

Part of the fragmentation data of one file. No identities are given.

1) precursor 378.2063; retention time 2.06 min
#m/z (Th)	I(rel) [%]
115.960	23
165.071	31
202.099	43
232.123	24
256.085	26
286.099	24
291.141	21
319.136	22
361.180	47
378.207	100
